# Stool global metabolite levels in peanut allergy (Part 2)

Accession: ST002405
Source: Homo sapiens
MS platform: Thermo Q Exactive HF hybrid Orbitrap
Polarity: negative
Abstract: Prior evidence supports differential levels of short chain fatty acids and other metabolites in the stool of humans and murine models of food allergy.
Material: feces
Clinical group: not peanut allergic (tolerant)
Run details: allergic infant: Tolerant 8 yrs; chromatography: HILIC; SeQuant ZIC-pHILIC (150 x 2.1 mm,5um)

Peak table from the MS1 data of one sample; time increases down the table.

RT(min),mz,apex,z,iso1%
2.67,91.0058,3.5e4,-,-
2.69,465.3042,1.0e5,1,33
2.69,91.0366,5.9e4,-,-
2.69,557.4576,4.5e4,1,40
2.69,439.3789,4.2e4,1,33
2.71,93.0167,7.2e4,-,-
2.71,114.9354,5.3e4,-,-
2.71,123.9013,4.1e4,-,-
2.74,278.2252,1.9e5,2,37
2.74,91.0051,5.3e4,-,-
2.74,129.0914,3.9e4,-,-
2.76,425.3639,5.7e4,-,-
2.76,311.0709,4.2e4,-,-
2.76,293.1323,4.0e4,2,53
2.79,248.1250,2.1e5,2,31
2.79,300.1399,9.1e4,2,32
2.79,315.1269,8.4e4,-,-
2.79,497.2938,4.4e4,-,-
2.79,377.1792,3.7e4,-,-
2.82,391.1796,1.2e5,-,-
2.82,483.2419,7.4e4,-,-
2.82,521.2941,6.5e4,1,45
2.82,323.1687,5.6e4,-,-
2.82,129.0550,4.3e4,-,-
2.84,289.1810,2.0e5,-,-
2.84,269.2489,1.8e5,-,-
2.84,309.1271,1.2e5,-,-
2.84,301.1301,1.0e5,-,-
2.84,537.2891,9.6e4,-,-
2.84,555.2998,9.5e4,-,-
2.84,309.1532,9.2e4,-,-
2.84,541.3207,8.5e4,-,-
2.84,295.1378,7.1e4,-,-
2.84,373.1694,6.9e4,-,-
2.84,539.3049,6.8e4,-,-
2.84,327.1801,6.6e4,-,-
2.84,523.3091,6.5e4,-,-
2.84,553.2841,6.4e4,-,-
2.84,270.1385,6.4e4,-,-
2.84,557.3153,5.3e4,-,-
